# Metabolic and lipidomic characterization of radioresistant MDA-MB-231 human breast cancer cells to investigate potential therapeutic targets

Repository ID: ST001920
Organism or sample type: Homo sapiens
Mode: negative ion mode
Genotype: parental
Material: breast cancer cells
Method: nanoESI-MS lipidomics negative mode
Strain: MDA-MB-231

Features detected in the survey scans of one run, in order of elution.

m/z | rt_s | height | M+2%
549.3 | 10 | 2.7e3 | -
775.4 | 10 | 2.5e3 | -
1038.9 | 10 | 2.3e3 | -
599.1 | 10 | 2.1e3 | -
607.2 | 10 | 3.9e3 | -
607.9 | 10 | 3.9e3 | -
864.6 | 10 | 3.2e3 | -
883.6 | 10 | 2.5e3 | -
774.4 | 10 | 2.3e3 | -
484.1 | 10 | 2.1e3 | -
759.6 | 10 | 5.3e3 | -
592.1 | 10 | 5.3e3 | -
550.2 | 10 | 4.1e3 | -
635.0 | 10 | 2.3e3 | -
831.5 | 10 | 2.3e3 | -
1012.7 | 10 | 2.3e3 | -
837.6 | 10 | 2.2e3 | -
644.2 | 10 | 2.1e3 | -
580.9 | 11 | 3.6e3 | -
812.7 | 11 | 2.2e3 | -
783.0 | 11 | 2.2e3 | -
744.5 | 11 | 2.1e3 | -
567.1 | 11 | 4.4e3 | -
613.2 | 11 | 3.9e3 | -
589.9 | 11 | 3.5e3 | -
630.4 | 11 | 2.5e3 | -
1042.8 | 11 | 2.2e3 | -
604.9 | 11 | 2.1e3 | -
582.3 | 11 | 4.7e3 | -
808.8 | 11 | 3.2e3 | -
746.5 | 11 | 2.9e3 | -
722.5 | 11 | 2.5e3 | -
643.1 | 11 | 2.3e3 | -
630.8 | 11 | 2.2e3 | -
911.6 | 11 | 2.2e3 | -
766.5 | 11 | 2.1e3 | -
820.5 | 11 | 2.1e3 | -
511.3 | 11 | 4.2e3 | -
552.2 | 11 | 3.8e3 | -
746.4 | 11 | 3.1e3 | -
618.0 | 11 | 3.1e3 | -
569.2 | 11 | 2.9e3 | -
615.4 | 11 | 2.8e3 | -
774.5 | 11 | 2.7e3 | -
812.5 | 11 | 2.4e3 | -
885.1 | 11 | 2.2e3 | -
523.3 | 11 | 2.1e3 | -
1038.7 | 11 | 2.0e3 | -
888.6 | 11 | 3.7e3 | -
759.0 | 11 | 3.3e3 | -
618.1 | 11 | 3.3e3 | -
539.7 | 11 | 3.1e3 | -
805.9 | 11 | 2.6e3 | -
811.0 | 11 | 2.1e3 | -
1064.1 | 11 | 2.1e3 | -
582.7 | 11 | 5.4e3 | -
613.4 | 11 | 3.4e3 | -
600.1 | 11 | 3.0e3 | -
1041.6 | 11 | 2.5e3 | -
806.1 | 11 | 2.3e3 | -
1086.9 | 11 | 2.1e3 | -
612.0 | 11 | 4.8e3 | -
557.0 | 11 | 4.0e3 | -
557.5 | 11 | 3.1e3 | -
834.6 | 11 | 3.9e3 | -
508.3 | 11 | 2.9e3 | -
837.6 | 11 | 2.1e3 | -
807.4 | 12 | 5.1e3 | -
862.7 | 12 | 3.1e3 | -
889.8 | 12 | 2.6e3 | -
631.2 | 12 | 2.5e3 | -
833.2 | 12 | 2.2e3 | -
818.5 | 12 | 4.7e3 | -
511.1 | 12 | 4.7e3 | -
757.5 | 12 | 2.2e3 | -
596.3 | 12 | 5.3e3 | -
806.9 | 12 | 2.9e3 | -
821.7 | 12 | 2.4e3 | -
626.4 | 12 | 2.3e3 | -
1060.4 | 12 | 2.1e3 | -
565.7 | 12 | 5.1e3 | -
758.2 | 12 | 4.2e3 | -
748.6 | 12 | 4.2e3 | -
568.1 | 12 | 5.5e3 | -
582.3 | 12 | 4.7e3 | -
566.8 | 12 | 4.4e3 | -
614.0 | 12 | 3.4e3 | -
552.2 | 12 | 3.3e3 | -
579.1 | 12 | 3.1e3 | -
889.6 | 12 | 2.9e3 | -
616.5 | 12 | 2.5e3 | -
641.3 | 12 | 2.2e3 | -
553.2 | 12 | 2.2e3 | -
509.1 | 12 | 5.5e3 | -
606.8 | 12 | 3.7e3 | -
540.3 | 12 | 2.9e3 | -
783.5 | 12 | 2.8e3 | -
634.1 | 12 | 2.1e3 | -
835.2 | 12 | 2.6e3 | -
750.6 | 12 | 2.6e3 | -
1088.4 | 12 | 2.1e3 | -
588.1 | 13 | 4.4e3 | -
790.4 | 13 | 4.4e3 | -
589.1 | 13 | 3.9e3 | -
819.5 | 13 | 3.6e3 | -
775.6 | 13 | 3.0e3 | -
844.4 | 13 | 2.8e3 | -
1064.4 | 13 | 2.6e3 | -
749.7 | 13 | 2.2e3 | -
836.5 | 13 | 4.5e3 | -
805.4 | 13 | 3.2e3 | -
804.5 | 13 | 2.6e3 | -
816.4 | 13 | 2.3e3 | -
835.0 | 13 | 2.3e3 | -
592.2 | 13 | 4.9e3 | -
607.8 | 13 | 3.9e3 | -
773.6 | 13 | 2.1e3 | -
559.2 | 13 | 5.4e3 | -
613.4 | 13 | 3.9e3 | -
580.0 | 13 | 3.4e3 | -
512.2 | 13 | 2.4e3 | -
624.2 | 13 | 2.4e3 | -
778.4 | 13 | 2.2e3 | -
863.8 | 13 | 5.1e3 | -
576.1 | 13 | 3.9e3 | -
607.2 | 13 | 3.4e3 | -
598.3 | 13 | 3.1e3 | -
806.4 | 13 | 3.0e3 | -
1014.6 | 13 | 2.8e3 | -
635.1 | 13 | 2.7e3 | -
744.7 | 13 | 2.3e3 | -
641.1 | 13 | 2.1e3 | -
613.0 | 13 | 3.9e3 | -
1040.5 | 13 | 2.6e3 | -
622.1 | 13 | 2.1e3 | -
835.6 | 13 | 5.5e3 | -
886.6 | 13 | 5.1e3 | -
577.5 | 13 | 3.5e3 | -
719.6 | 13 | 3.1e3 | -
888.8 | 13 | 2.9e3 | -
549.1 | 13 | 2.7e3 | -
534.2 | 13 | 2.6e3 | -
581.5 | 13 | 2.2e3 | -
583.3 | 13 | 5.3e3 | -
789.5 | 13 | 5.2e3 | -
789.6 | 13 | 4.9e3 | -
607.0 | 13 | 4.2e3 | -
508.6 | 13 | 3.1e3 | -
1062.7 | 13 | 2.9e3 | -
548.3 | 13 | 2.5e3 | -
844.5 | 13 | 2.4e3 | -
840.5 | 13 | 2.3e3 | -
587.9 | 14 | 5.4e3 | -
538.2 | 14 | 4.6e3 | -
748.6 | 14 | 4.3e3 | -
792.5 | 14 | 2.8e3 | -
783.5 | 14 | 2.7e3 | -
804.5 | 14 | 2.6e3 | -
812.2 | 14 | 2.3e3 | -
1067.2 | 14 | 2.1e3 | -
890.6 | 14 | 2.1e3 | -
559.8 | 14 | 4.2e3 | -
552.1 | 14 | 3.6e3 | -
558.3 | 14 | 3.5e3 | -
861.6 | 14 | 3.4e3 | -
1013.6 | 14 | 2.5e3 | -
722.6 | 14 | 2.3e3 | -
818.4 | 14 | 4.4e3 | -
558.0 | 14 | 3.4e3 | -
1068.0 | 14 | 3.2e3 | -
775.6 | 14 | 3.0e3 | -
805.6 | 14 | 2.7e3 | -
633.1 | 14 | 2.4e3 | -
567.7 | 14 | 2.3e3 | -
484.4 | 14 | 2.1e3 | -
511.1 | 14 | 4.6e3 | -
631.0 | 14 | 2.8e3 | -
1038.4 | 14 | 2.5e3 | -
832.5 | 14 | 2.5e3 | -
1041.2 | 14 | 2.1e3 | -
591.0 | 14 | 3.7e3 | -
577.2 | 14 | 3.3e3 | -
862.4 | 14 | 2.7e3 | -
611.4 | 14 | 4.3e3 | -
597.8 | 14 | 2.5e3 | -
549.3 | 14 | 2.4e3 | -
507.1 | 14 | 2.4e3 | -
580.3 | 14 | 3.8e3 | -
757.6 | 14 | 2.7e3 | -
1064.8 | 14 | 2.3e3 | -
638.3 | 14 | 2.1e3 | -
819.5 | 14 | 3.6e3 | -
810.4 | 14 | 3.4e3 | -
762.5 | 14 | 3.2e3 | -
774.6 | 14 | 3.1e3 | -
719.6 | 14 | 2.8e3 | -
634.2 | 14 | 2.4e3 | -
837.3 | 14 | 2.4e3 | -
1042.7 | 14 | 2.3e3 | -
1038.8 | 14 | 2.3e3 | -
576.2 | 15 | 3.8e3 | -
622.2 | 15 | 2.4e3 | -
507.4 | 15 | 2.2e3 | -
1069.0 | 15 | 2.1e3 | -
888.5 | 15 | 3.4e3 | -
831.7 | 15 | 3.2e3 | -
640.0 | 15 | 3.1e3 | -
818.1 | 15 | 3.0e3 | -
748.2 | 15 | 2.8e3 | -
806.3 | 15 | 2.5e3 | -
630.7 | 15 | 2.3e3 | -
745.5 | 15 | 2.2e3 | -
1037.3 | 15 | 2.1e3 | -
1012.8 | 15 | 2.1e3 | -
693.6 | 15 | 2.0e3 | -
863.6 | 15 | 5.4e3 | -
886.6 | 15 | 5.2e3 | -
632.1 | 15 | 2.7e3 | -
1043.5 | 15 | 2.2e3 | -
549.1 | 15 | 2.2e3 | -
718.6 | 15 | 4.2e3 | -
511.3 | 15 | 4.2e3 | -
578.1 | 15 | 5.0e3 | -
759.2 | 15 | 3.6e3 | -
764.7 | 15 | 2.3e3 | -
1036.1 | 15 | 2.1e3 | -
759.5 | 15 | 5.0e3 | -
596.6 | 15 | 4.3e3 | -
784.6 | 15 | 2.7e3 | -
1065.3 | 15 | 2.4e3 | -
614.5 | 15 | 2.4e3 | -
612.2 | 15 | 5.0e3 | -
761.2 | 15 | 4.8e3 | -
534.4 | 15 | 4.6e3 | -
632.2 | 15 | 3.4e3 | -
805.8 | 15 | 2.8e3 | -
1015.5 | 15 | 2.1e3 | -
534.1 | 15 | 3.2e3 | -
509.2 | 16 | 5.4e3 | -
594.8 | 16 | 4.8e3 | -
608.0 | 16 | 4.3e3 | -
886.8 | 16 | 4.1e3 | -
626.2 | 16 | 3.1e3 | -
632.5 | 16 | 2.7e3 | -
831.4 | 16 | 2.7e3 | -
1065.9 | 16 | 2.2e3 | -
1042.5 | 16 | 2.2e3 | -
888.7 | 16 | 3.2e3 | -
578.7 | 16 | 2.8e3 | -
633.1 | 16 | 2.8e3 | -
842.4 | 16 | 2.1e3 | -
818.5 | 16 | 4.4e3 | -
861.6 | 16 | 3.8e3 | -
1067.9 | 16 | 2.7e3 | -
569.1 | 16 | 2.4e3 | -
1088.6 | 16 | 2.1e3 | -
592.2 | 16 | 4.9e3 | -
790.4 | 16 | 4.9e3 | -
590.2 | 16 | 4.5e3 | -
812.4 | 16 | 2.6e3 | -
508.4 | 16 | 2.5e3 | -
832.4 | 16 | 2.4e3 | -
1064.6 | 16 | 2.3e3 | -
599.7 | 16 | 2.2e3 | -
748.6 | 16 | 5.2e3 | -
582.6 | 16 | 5.0e3 | -
864.6 | 16 | 3.8e3 | -
792.5 | 16 | 2.6e3 | -
819.9 | 16 | 2.4e3 | -
883.7 | 16 | 2.3e3 | -
625.2 | 16 | 2.2e3 | -
596.3 | 16 | 5.3e3 | -
538.4 | 16 | 4.4e3 | -
606.7 | 16 | 3.9e3 | -
836.6 | 16 | 3.8e3 | -
1038.1 | 16 | 2.9e3 | -
512.2 | 16 | 2.7e3 | -
569.4 | 16 | 2.3e3 | -
871.5 | 16 | 2.1e3 | -
1014.8 | 16 | 2.1e3 | -
609.3 | 16 | 5.3e3 | -
595.1 | 16 | 4.9e3 | -
593.5 | 16 | 4.2e3 | -
762.3 | 16 | 3.9e3 | -
581.0 | 16 | 3.0e3 | -
641.7 | 16 | 2.5e3 | -
817.5 | 16 | 2.1e3 | -
587.9 | 17 | 4.1e3 | -
592.5 | 17 | 3.6e3 | -
784.0 | 17 | 3.5e3 | -
614.1 | 17 | 3.2e3 | -
764.5 | 17 | 3.1e3 | -
581.3 | 17 | 2.7e3 | -
863.6 | 17 | 5.3e3 | -
568.4 | 17 | 5.0e3 | -
834.5 | 17 | 3.8e3 | -
632.5 | 17 | 3.1e3 | -
1066.5 | 17 | 3.0e3 | -
656.2 | 17 | 2.8e3 | -
812.4 | 17 | 2.7e3 | -
883.5 | 17 | 2.6e3 | -
832.9 | 17 | 2.2e3 | -
790.4 | 17 | 4.6e3 | -
576.0 | 17 | 3.7e3 | -
549.3 | 17 | 2.3e3 | -
766.6 | 17 | 2.2e3 | -
550.8 | 17 | 2.6e3 | -
559.3 | 17 | 5.4e3 | -
535.8 | 17 | 5.1e3 | -
807.5 | 17 | 4.9e3 | -
560.0 | 17 | 4.0e3 | -
844.5 | 17 | 2.6e3 | -
507.3 | 17 | 2.3e3 | -
722.5 | 17 | 2.3e3 | -
886.7 | 17 | 5.0e3 | -
557.0 | 17 | 4.1e3 | -
1066.2 | 17 | 2.6e3 | -
792.5 | 17 | 2.4e3 | -
590.2 | 17 | 4.9e3 | -
863.9 | 17 | 3.9e3 | -
1014.6 | 17 | 2.5e3 | -
640.0 | 17 | 2.7e3 | -
1091.6 | 17 | 2.1e3 | -
550.2 | 18 | 3.9e3 | -
558.3 | 18 | 3.3e3 | -
833.6 | 18 | 3.3e3 | -
1068.6 | 18 | 3.1e3 | -
1062.0 | 18 | 2.2e3 | -
1042.7 | 18 | 2.2e3 | -
568.2 | 18 | 5.6e3 | -
861.6 | 18 | 4.1e3 | -
836.5 | 18 | 3.6e3 | -
812.7 | 18 | 2.2e3 | -
553.1 | 18 | 2.2e3 | -
583.5 | 18 | 4.1e3 | -
551.0 | 18 | 3.7e3 | -
821.7 | 18 | 2.4e3 | -
600.6 | 18 | 2.2e3 | -
789.5 | 18 | 4.9e3 | -
888.6 | 18 | 4.2e3 | -
577.7 | 18 | 3.4e3 | -
593.4 | 18 | 3.3e3 | -
556.6 | 18 | 2.9e3 | -
597.7 | 18 | 2.8e3 | -
632.7 | 18 | 2.7e3 | -
540.3 | 18 | 2.5e3 | -
1063.3 | 18 | 2.3e3 | -
592.1 | 18 | 4.4e3 | -
638.5 | 18 | 2.4e3 | -
835.9 | 18 | 4.3e3 | -
1040.7 | 18 | 3.2e3 | -
615.1 | 18 | 3.1e3 | -
598.1 | 18 | 3.1e3 | -
776.5 | 18 | 3.0e3 | -
509.8 | 18 | 2.7e3 | -
538.3 | 18 | 4.8e3 | -
862.6 | 18 | 3.8e3 | -
580.3 | 18 | 3.7e3 | -
569.1 | 18 | 2.8e3 | -
810.4 | 18 | 2.7e3 | -
889.8 | 18 | 2.6e3 | -
844.5 | 18 | 2.5e3 | -
783.7 | 18 | 2.4e3 | -
649.1 | 18 | 2.2e3 | -
747.2 | 18 | 3.3e3 | -
577.1 | 18 | 2.8e3 | -
816.4 | 18 | 2.6e3 | -
774.6 | 18 | 2.4e3 | -
648.2 | 18 | 2.3e3 | -
624.0 | 18 | 2.1e3 | -
749.9 | 18 | 2.1e3 | -
625.2 | 18 | 2.1e3 | -
575.4 | 18 | 2.1e3 | -
911.6 | 18 | 2.1e3 | -
889.6 | 19 | 3.5e3 | -
558.3 | 19 | 3.3e3 | -
590.4 | 19 | 2.9e3 | -
835.0 | 19 | 2.5e3 | -
569.4 | 19 | 2.4e3 | -
623.0 | 19 | 2.3e3 | -
804.4 | 19 | 2.2e3 | -
641.2 | 19 | 2.1e3 | -
511.3 | 19 | 4.4e3 | -
805.5 | 19 | 3.2e3 | -
591.3 | 19 | 2.9e3 | -
745.5 | 19 | 2.2e3 | -
534.5 | 19 | 4.6e3 | -
808.3 | 19 | 4.3e3 | -
612.9 | 19 | 4.1e3 | -
540.4 | 19 | 4.0e3 | -
591.6 | 19 | 2.8e3 | -
791.5 | 19 | 2.8e3 | -
624.1 | 19 | 2.3e3 | -
595.9 | 19 | 4.0e3 | -
588.6 | 19 | 2.9e3 | -
600.4 | 19 | 2.7e3 | -
745.6 | 19 | 2.3e3 | -
600.9 | 19 | 2.2e3 | -
781.8 | 19 | 2.2e3 | -
609.6 | 19 | 4.5e3 | -
